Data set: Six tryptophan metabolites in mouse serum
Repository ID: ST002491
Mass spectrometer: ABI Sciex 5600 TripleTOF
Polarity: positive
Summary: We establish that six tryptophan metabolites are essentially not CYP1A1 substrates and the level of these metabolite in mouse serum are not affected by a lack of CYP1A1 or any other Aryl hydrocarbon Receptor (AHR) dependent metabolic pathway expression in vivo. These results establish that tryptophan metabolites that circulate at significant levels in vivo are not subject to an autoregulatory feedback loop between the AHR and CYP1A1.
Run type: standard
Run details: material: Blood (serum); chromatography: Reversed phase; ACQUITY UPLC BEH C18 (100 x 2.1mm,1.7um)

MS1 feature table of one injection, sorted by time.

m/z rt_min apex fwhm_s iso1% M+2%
843.4581 17.40 2.6e3 57 - -
787.6707 17.40 2.4e3 34 - -
897.1052 17.40 2.2e3 41 - -
433.7639 17.40 2.1e3 78 - -
770.5570 17.40 1.7e3 34 - -
759.5965 17.40 1.6e3 13 - -
829.5727 17.40 1.4e3 21 - -
813.6747 17.44 2.6e3 16 - -
747.6137 17.44 2.3e3 28 - -
753.5520 17.44 1.6e3 18 - -
848.5625 17.44 1.4e3 57 - -
816.8267 17.44 1.3e3 21 - -
758.5732 17.48 1.9e3 62 - -
801.6217 17.48 1.9e3 28 - -
779.5761 17.48 1.7e3 28 - -
809.0805 17.48 1.6e3 34 - -
757.5579 17.48 1.4e3 13 - -
790.0480 17.48 1.3e3 18 - -
842.9793 17.48 1.2e3 26 - -
785.0963 17.53 2.8e3 23 - -
758.1643 17.53 2.6e3 101 - -
839.5515 17.53 2.1e3 16 - -
737.5758 17.53 2.1e3 36 - -
718.5712 17.53 1.2e3 21 - -
817.5832 17.53 1.1e3 54 - -
908.5071 17.57 2.0e3 10 - -
795.5790 17.61 3.1e3 16 - -
808.0181 17.61 2.1e3 23 - -
806.5680 17.61 1.9e3 18 39 -
858.5724 17.61 1.8e3 36 - -
796.0704 17.61 1.7e3 23 - -
829.6193 17.61 1.6e3 18 - -
896.0480 17.66 3.8e3 31 - -
827.0621 17.66 2.7e3 54 - -
661.3065 17.66 1.6e3 18 - -
814.0466 17.66 1.6e3 60 - -
423.2682 17.66 1.1e3 18 - -
789.5372 17.66 1.1e3 34 - -
795.6210 17.70 2.1e3 23 - -
801.5412 17.70 1.8e3 13 - -
819.5958 17.70 1.6e3 23 - -
792.5521 17.74 4.3e3 67 63 -
828.6131 17.74 2.2e3 10 - -
434.7677 17.74 2.2e3 23 - -
839.6347 17.74 2.1e3 18 - -
808.0832 17.74 2.0e3 34 - -
840.5634 17.74 1.5e3 16 - -
820.6170 17.79 3.4e3 34 - -
814.5513 17.79 2.6e3 54 - -
433.7656 17.79 2.6e3 26 - -
803.0485 17.79 2.0e3 18 118 -
800.6756 17.79 1.5e3 41 - -
823.6366 17.79 1.4e3 26 - -
748.5765 17.79 1.4e3 39 - -
720.5959 17.79 1.4e3 18 - -
339.1810 17.83 2.8e3 73 - -
828.0639 17.83 2.3e3 60 - -
813.6717 17.83 2.0e3 16 - -
784.1144 17.83 1.7e3 10 - -
780.5775 17.83 1.4e3 13 - -
827.0540 17.83 1.3e3 23 - -
894.9896 17.87 3.0e3 36 - -
784.0823 17.87 2.7e3 31 - -
871.8764 17.87 2.1e3 18 - -
807.5800 17.87 2.1e3 26 - -
809.0373 17.87 2.0e3 8 - -
833.6520 17.87 1.9e3 13 - -
744.5901 17.87 1.7e3 16 - -
820.5864 17.87 1.7e3 47 - -
895.0008 17.92 2.8e3 36 - -
814.5618 17.92 2.6e3 26 - -
850.5676 17.92 1.8e3 18 - -
865.5215 17.92 1.6e3 21 - -
825.5466 17.92 1.4e3 41 101 -
813.6147 17.96 4.5e4 347 - -
434.2653 17.96 2.6e3 10 - -
859.6012 17.96 1.6e3 21 - -
821.6281 17.96 1.2e3 44 - -
637.3036 18.00 3.2e3 13 - -
824.6152 18.00 2.6e3 44 - -
862.6296 18.00 2.5e3 8 - -
757.5526 18.00 2.1e3 18 - -
752.5658 18.00 1.7e3 16 - -
794.5580 18.00 1.6e3 13 - -
876.5798 18.00 1.5e3 23 - -
870.8212 18.04 5.1e3 44 - -
797.5932 18.04 3.2e3 41 - -
801.5518 18.04 2.7e3 49 - -
745.5552 18.04 2.3e3 85 - -
828.5585 18.04 2.1e3 23 - -
754.5706 18.04 1.9e3 34 - -
796.5765 18.04 1.9e3 28 106 -
803.5461 18.04 1.8e3 26 - -
843.9849 18.04 1.5e3 10 - -
811.0928 18.04 1.4e3 13 - -
850.5510 18.04 1.3e3 36 70 -
406.8382 18.04 1.2e3 18 - -
769.5865 18.09 2.7e3 18 76 -
815.6246 18.09 2.6e3 23 - -
786.1104 18.09 2.2e3 34 - -
